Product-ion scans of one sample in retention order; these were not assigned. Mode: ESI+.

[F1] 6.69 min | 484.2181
449.1752 ... 100
184.0735 ... 81
417.1485 ... 72
435.1634 ... 69
389.1586 ... 69
371.1486 ... 58
343.1540 ... 51
431.1591 ... 51
403.1756 ... 49
311.1278 ... 45
329.1385 ... 44
399.1375 ... 43
283.1329 ... 42
269.1174 ... 42
467.1904 ... 41
357.1328 ... 41
325.1434 ... 40
421.1882 ... 35
431.2104 ... 35
297.1123 ... 35
135.0807 ... 35
353.1381 ... 34
357.1701 ... 34
371.1867 ... 33
339.1225 ... 33
109.0650 ... 33
297.1487 ... 32
339.1597 ... 32
215.1072 ... 32
163.0756 ... 31
95.0491 ... 31
301.1437 ... 30
161.0959 ... 30
119.0856 ... 30
417.1954 ... 30
241.1227 ... 29

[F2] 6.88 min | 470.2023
421.1404 ... 100
403.1760 ... 99
375.1431 ... 90
357.1701 ... 89
403.1373 ... 89
417.1945 ... 88
435.2133 ... 85
435.1612 ... 80
375.1812 ... 76
329.1387 ... 73
385.1666 ... 71
315.1222 ... 68
339.1595 ... 63
325.1435 ... 61
269.1174 ... 61
297.1487 ... 61
343.1548 ... 61
361.1647 ... 60
297.1121 ... 60
357.1325 ... 60
287.1276 ... 56
453.1635 ... 55
421.1898 ... 53
389.1976 ... 53
283.1327 ... 53
347.1491 ... 52
389.1586 ... 52
343.1169 ... 51
315.1592 ... 51
329.1754 ... 51
104.1071 ... 51
241.1232 ... 51
184.0733 ... 50
407.1665 ... 50
311.1640 ... 49
109.0650 ... 49

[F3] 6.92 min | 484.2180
417.1493 ... 100
449.1740 ... 99
435.1630 ... 86
389.1574 ... 78
371.1486 ... 69
145.1013 ... 60
311.1278 ... 56
329.1389 ... 56
357.1327 ... 53
371.1865 ... 52
184.0735 ... 49
403.1757 ... 47
119.0858 ... 44
431.1680 ... 44
109.0650 ... 43
104.1072 ... 43
301.1438 ... 43
191.1067 ... 43
339.1227 ... 42
343.1542 ... 42
357.1703 ... 42
241.1230 ... 42
375.1415 ... 42
269.1177 ... 42
467.1876 ... 41
399.1349 ... 40
89.0598 ... 40
283.1333 ... 39
135.0805 ... 38
123.0805 ... 37
431.2188 ... 37
339.1599 ... 37
421.1870 ... 37
353.1753 ... 37
93.0700 ... 37
325.1432 ... 37

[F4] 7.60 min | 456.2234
407.1717 ... 100
421.1825 ... 94
389.1592 ... 93
361.1648 ... 79
343.1541 ... 71
329.1385 ... 71
104.1072 ... 66
301.1438 ... 57
347.1489 ... 56
283.1329 ... 56
184.0736 ... 51
371.1468 ... 49
311.1279 ... 48
379.1773 ... 48
287.1278 ... 46
393.1931 ... 46
439.2013 ... 46
117.0549 ... 45
315.1595 ... 44
269.1173 ... 44
357.1337 ... 43
109.0650 ... 43
255.1390 ... 42
119.0856 ... 41
315.1227 ... 41
259.1325 ... 41
403.1689 ... 40
241.1235 ... 39
135.0806 ... 38
375.1439 ... 38
227.1079 ... 37
389.1982 ... 37
107.0857 ... 37
95.0493 ... 36
173.0963 ... 36
329.1753 ... 35

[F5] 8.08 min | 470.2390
421.1909 ... 100
403.1744 ... 98
435.2018 ... 93
343.1544 ... 76
375.1803 ... 74
361.1651 ... 64
357.1696 ... 62
297.1483 ... 58
329.1384 ... 58
283.1326 ... 58
315.1595 ... 52
93.0700 ... 52
325.1432 ... 52
109.0649 ... 52
133.1013 ... 50
385.1620 ... 50
119.0857 ... 49
135.0805 ... 49
301.1438 ... 49
371.1490 ... 49
149.0963 ... 48
107.0855 ... 47
241.1240 ... 46
99.0441 ... 46
95.0493 ... 46
123.0804 ... 46
121.1012 ... 46
453.2196 ... 45
95.0856 ... 45
255.1396 ... 45
259.1329 ... 45
227.1079 ... 45
203.1061 ... 44
131.0854 ... 44
81.0700 ... 43
145.1013 ... 43

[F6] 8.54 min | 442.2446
104.1071 ... 100
184.0736 ... 89
375.1806 ... 64
393.1914 ... 62
119.0857 ... 50
186.0780 ... 50
347.1858 ... 50
315.1592 ... 48
89.0599 ... 47
81.0702 ... 46
133.1012 ... 46
105.0700 ... 44
93.0700 ... 44
95.0856 ... 44
393.1530 ... 43
185.0771 ... 41
131.0857 ... 41
343.1539 ... 39
91.0543 ... 39
269.1540 ... 38
139.1119 ... 38
361.1645 ... 37
107.0857 ... 37
329.1752 ... 37
145.1015 ... 36
105.1104 ... 36
159.1171 ... 36
407.2130 ... 35
121.1014 ... 35
173.1328 ... 35
297.1489 ... 35
301.1436 ... 35
157.1014 ... 34
161.0964 ... 34
133.0862 ... 33
167.0711 ... 33

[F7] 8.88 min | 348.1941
195.1380 ... 100
249.1852 ... 95
81.0701 ... 89
131.0857 ... 81
93.0700 ... 78
117.0700 ... 73
259.1696 ... 69
133.1013 ... 69
227.1431 ... 67
295.2270 ... 66
149.1327 ... 65
143.0857 ... 64
79.0545 ... 62
185.1326 ... 60
107.0856 ... 56
95.0856 ... 55
331.1900 ... 55
209.1329 ... 55
159.1170 ... 54
121.1013 ... 54
123.0805 ... 53
91.0543 ... 53
157.1013 ... 51
145.1013 ... 51
119.0856 ... 50
135.1169 ... 48
227.1645 ... 46
129.0700 ... 42
135.0806 ... 41
231.1746 ... 41
105.0700 ... 40
185.0962 ... 39
147.1169 ... 37
109.1012 ... 36
183.1169 ... 36
177.1276 ... 36

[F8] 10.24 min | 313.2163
313.2135 ... 100
281.1902 ... 73
129.0699 ... 55
143.0856 ... 54
263.1796 ... 49
157.1013 ... 48
171.1169 ... 45
169.1013 ... 37
239.1789 ... 36
117.0699 ... 36
183.1170 ... 34
131.0856 ... 32
197.1326 ... 31
185.1326 ... 30
91.0543 ... 29
155.0856 ... 27
95.0856 ... 27
119.0856 ... 27
221.1327 ... 26
81.0701 ... 26
145.1013 ... 25
105.0700 ... 25
93.0700 ... 23
237.1640 ... 22
211.1121 ... 21
133.1012 ... 21
199.1482 ... 20
79.0545 ... 20
141.0699 ... 19
159.1170 ... 18
181.1013 ... 18
195.1170 ... 17
253.1943 ... 17
239.1423 ... 16
107.0856 ... 16
207.1171 ... 16

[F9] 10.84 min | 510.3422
169.1012 ... 100
131.0856 ... 77
117.0700 ... 75
183.1170 ... 74
143.0856 ... 72
145.1013 ... 71
129.0699 ... 67
91.0544 ... 66
101.0598 ... 59
105.0701 ... 59
93.0701 ... 58
133.1014 ... 56
81.0702 ... 55
119.0858 ... 53
171.1171 ... 51
99.0442 ... 51
281.1900 ... 51
229.1227 ... 50
95.0858 ... 49
107.0856 ... 48
159.1170 ... 47
79.0546 ... 47
187.1114 ... 47
263.1804 ... 46
197.1328 ... 45
157.1013 ... 44
187.1482 ... 43
185.1328 ... 43
211.1122 ... 42
155.0856 ... 40
121.1013 ... 40
299.2014 ... 39
313.2161 ... 39
185.0960 ... 39
141.0698 ... 38
147.1168 ... 37

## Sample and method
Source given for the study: Ocean Environmental Samples
MS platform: Q Exactive
Study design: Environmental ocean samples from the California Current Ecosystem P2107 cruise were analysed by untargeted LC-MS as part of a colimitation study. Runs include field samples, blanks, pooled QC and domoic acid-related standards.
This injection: method: Q Exactive
Title: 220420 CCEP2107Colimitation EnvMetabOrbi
